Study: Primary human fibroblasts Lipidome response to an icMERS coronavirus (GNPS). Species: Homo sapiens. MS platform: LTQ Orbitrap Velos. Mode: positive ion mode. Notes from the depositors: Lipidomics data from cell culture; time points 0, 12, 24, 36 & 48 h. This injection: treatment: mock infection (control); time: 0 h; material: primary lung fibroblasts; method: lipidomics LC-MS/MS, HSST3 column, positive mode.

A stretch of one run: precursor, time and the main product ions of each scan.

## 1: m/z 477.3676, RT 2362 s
151.1635 | 489
375.4614 | 418
403.3033 | 411
417.2262 | 643
419.4590 | 1414
421.4944 | 1378
431.4858 | 420
433.4200 | 593
441.4778 | 1350
442.4644 | 412
445.4701 | 447
458.5533 | 1014
459.4738 | 10000
460.4292 | 2888

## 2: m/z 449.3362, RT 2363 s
165.1431 | 1659
179.1314 | 385
183.2170 | 989
249.2762 | 310
347.4047 | 329
351.2545 | 462
365.3548 | 319
373.4547 | 299
389.4075 | 640
393.3698 | 923
419.4698 | 321
431.4491 | 10000
432.3841 | 1030
433.2475 | 694

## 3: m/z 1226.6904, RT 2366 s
625.5852 | 4311
707.6601 | 2618
752.7250 | 2235
908.7292 | 3575
909.7341 | 10000
983.9078 | 2072
1044.5781 | 2296
1062.6229 | 2210
1142.1299 | 4050
1166.9995 | 3146
1185.0859 | 2392
1194.0181 | 2049
1194.7576 | 4812
1217.4982 | 6460

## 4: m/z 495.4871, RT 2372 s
308.3659 | 1420
309.2899 | 3040
325.3946 | 735
421.3791 | 876
435.3787 | 2374
436.2968 | 1555
437.3565 | 2352
439.2502 | 2034
449.4299 | 806
451.3575 | 777
459.3955 | 1995
463.4595 | 808
477.3745 | 10000
478.4030 | 4836

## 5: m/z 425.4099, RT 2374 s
267.3054 | 562
295.2063 | 1092
323.3229 | 520
327.3693 | 810
351.3419 | 581
365.3388 | 1969
366.3136 | 818
367.3544 | 936
369.3364 | 1422
379.3629 | 795
389.4286 | 1351
396.8859 | 892
407.3804 | 10000
408.3616 | 2180

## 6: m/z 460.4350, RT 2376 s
113.0087 | 2363
123.0476 | 410
125.1556 | 397
130.9978 | 10000
153.1169 | 441
359.3563 | 519
383.2575 | 508
400.3441 | 846
403.2975 | 569
404.2934 | 1544
415.3485 | 538
425.1750 | 705
442.4319 | 3003
443.3063 | 3032

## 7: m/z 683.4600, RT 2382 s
264.3097 | 2893
429.1721 | 2500
502.7060 | 2142
552.7147 | 5557
553.4866 | 1704
563.6522 | 3750
585.6049 | 2532
609.4507 | 1553
623.5168 | 3459
624.4950 | 9824
625.4628 | 3428
664.8227 | 3269
665.6956 | 10000
666.4432 | 9912

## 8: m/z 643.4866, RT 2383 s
414.4971 | 667
501.5002 | 713
502.4548 | 2300
519.5550 | 1493
520.4845 | 3237
523.5208 | 593
545.6045 | 1425
555.6507 | 589
583.5354 | 515
585.6034 | 960
608.5487 | 476
611.6827 | 751
625.4935 | 4038
626.5287 | 10000

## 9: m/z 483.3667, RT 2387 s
141.0841 | 5091
294.3226 | 1443
308.3324 | 1983
325.2759 | 1371
343.3288 | 2703
351.3328 | 1080
423.2898 | 2299
425.3021 | 1245
427.3712 | 1360
437.5187 | 1875
464.4586 | 2578
465.4210 | 10000
466.4112 | 6376
474.9237 | 1287

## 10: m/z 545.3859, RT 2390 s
371.2191 | 613
415.3851 | 1001
471.3915 | 2021
482.4937 | 626
485.3291 | 1604
487.4223 | 1885
488.3870 | 1239
489.3760 | 3330
500.1208 | 3271
501.3530 | 620
510.4328 | 852
526.4518 | 1294
527.4649 | 10000
528.2802 | 1805

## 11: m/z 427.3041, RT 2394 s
141.0835 | 2778
185.1551 | 2631
211.2519 | 1139
221.1944 | 1300
233.2088 | 1322
269.2222 | 8180
287.1877 | 2905
297.3458 | 1069
315.2632 | 4754
343.3121 | 1535
367.3572 | 1806
371.2619 | 6079
409.3889 | 10000
410.3145 | 1816

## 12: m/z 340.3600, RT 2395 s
252.3160 | 208
280.2764 | 1978
281.2473 | 232
282.2084 | 242
284.3124 | 10000
296.3567 | 2153
298.3117 | 296
304.2981 | 719
307.3402 | 264
311.3245 | 4380
322.3002 | 2094
323.2703 | 2366
323.9383 | 214
325.1116 | 216

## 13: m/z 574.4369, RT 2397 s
444.2933 | 1862
461.4483 | 2317
462.5589 | 1330
487.4578 | 4871
489.4052 | 1211
514.4354 | 2629
515.3951 | 1184
516.5071 | 1675
530.5286 | 1086
539.4012 | 1876
542.5441 | 1924
555.6232 | 4004
556.4880 | 10000
557.4617 | 3356

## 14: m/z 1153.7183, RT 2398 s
521.6078 | 4320
767.6829 | 3821
804.4585 | 4850
841.8754 | 5901
845.7246 | 4740
846.7227 | 10000
849.8519 | 4562
850.6113 | 4202
1033.6898 | 5509
1066.9944 | 4598
1069.3508 | 5406
1083.9866 | 8768
1093.7949 | 6510
1135.7399 | 8889

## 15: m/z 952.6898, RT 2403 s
227.1921 | 6538
255.1874 | 10000
255.9700 | 310
487.3654 | 331
515.4578 | 349
559.4126 | 251
935.7361 | 1616

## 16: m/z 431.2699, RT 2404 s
98.9840 | 4802
118.1225 | 212
208.9524 | 1235
210.9497 | 682
311.2939 | 348
319.1448 | 2249
361.0246 | 386
375.2071 | 10000
431.2697 | 1054

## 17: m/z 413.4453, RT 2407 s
245.1214 | 1219
255.2551 | 1682
269.1011 | 1644
287.3108 | 1783
301.2003 | 5547
302.1618 | 1230
325.3106 | 984
353.3838 | 3000
357.3883 | 1738
367.3675 | 1016
377.3410 | 1417
378.4077 | 1071
395.4435 | 10000
396.3812 | 2339

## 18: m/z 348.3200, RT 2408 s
94.9188 | 667
125.1257 | 547
166.1670 | 968
171.0971 | 560
230.2663 | 648
273.3169 | 963
284.9452 | 661
288.3359 | 1362
290.2789 | 753
303.2781 | 696
312.2940 | 1036
313.2376 | 3434
330.3417 | 10000
331.2259 | 8524

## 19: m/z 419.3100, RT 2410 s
109.1013 | 253
123.1169 | 234
149.0229 | 10000
321.1621 | 213
360.8399 | 205

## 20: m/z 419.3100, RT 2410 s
71.0687 | 601
85.0824 | 1193
127.0499 | 4053
148.9888 | 1819
261.1536 | 352
275.0854 | 10000
289.1005 | 358
293.1250 | 1903
321.1335 | 1263
401.3606 | 898
402.3954 | 219

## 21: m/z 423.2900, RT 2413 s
239.0785 | 245
251.0808 | 3545
252.0843 | 5021
253.0869 | 1114
308.1511 | 1596
309.1559 | 5263
310.1616 | 5617
311.1650 | 1551
350.1980 | 2138
351.2014 | 10000
352.2049 | 3671
404.2767 | 503
423.2904 | 6275

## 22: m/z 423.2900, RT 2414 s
308.1832 | 1028
309.1911 | 6464
310.1768 | 8767
311.1551 | 2259
323.1875 | 418
350.2265 | 2098
351.2204 | 10000
352.2296 | 3616
404.3373 | 1685
405.3647 | 1122

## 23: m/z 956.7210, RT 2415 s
227.1937 | 6436
228.1099 | 294
255.2136 | 10000
256.1364 | 475
271.2267 | 368
299.2576 | 409
359.2764 | 468
387.2245 | 555
696.7019 | 226
938.9924 | 260
939.8566 | 754

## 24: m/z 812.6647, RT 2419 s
110.0210 | 269
120.9658 | 1337
184.0728 | 3699
185.0757 | 216
207.9974 | 10000
605.5483 | 2751
627.5301 | 1113

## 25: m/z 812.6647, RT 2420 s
184.0837 | 325
208.0137 | 1589
326.3794 | 3933
375.2421 | 346
431.2994 | 1539
487.3618 | 10000
605.5999 | 1700
627.6313 | 3870
714.6931 | 1052
725.6302 | 1962
753.6534 | 580
754.6957 | 240
794.8234 | 485
795.7180 | 331

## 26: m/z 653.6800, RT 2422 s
227.2382 | 222
255.2303 | 759
326.3738 | 4636
327.3527 | 10000
328.3451 | 5469
595.5451 | 251
621.6401 | 454
635.6049 | 923
636.6074 | 341

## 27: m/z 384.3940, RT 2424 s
154.0044 | 230
227.1683 | 220
240.8576 | 231
323.3766 | 10000
367.4293 | 4590

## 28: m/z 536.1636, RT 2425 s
147.0652 | 314
149.0445 | 5371
167.0550 | 1492
221.0838 | 1021
223.0629 | 939
225.0425 | 346
239.0943 | 665
281.0504 | 6221
299.0609 | 10000
326.9644 | 499
341.0167 | 928
344.9756 | 2111
359.0276 | 1544
415.0355 | 4553

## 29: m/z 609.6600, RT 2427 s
149.0445 | 1135
167.0552 | 333
221.0837 | 2009
239.0942 | 1251
281.0500 | 1003
285.0089 | 1395
299.0610 | 1626
355.0691 | 10000
371.0465 | 346
400.9839 | 858
415.0356 | 1047
417.4187 | 499
418.9944 | 577
489.0539 | 312

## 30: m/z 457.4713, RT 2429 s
246.2889 | 719
289.2863 | 704
325.2842 | 1469
355.3854 | 881
373.1981 | 1404
394.4396 | 877
396.6735 | 938
397.3806 | 1647
398.3925 | 1182
399.3479 | 1390
401.2559 | 6436
402.2442 | 1698
439.3817 | 10000
440.4424 | 4246
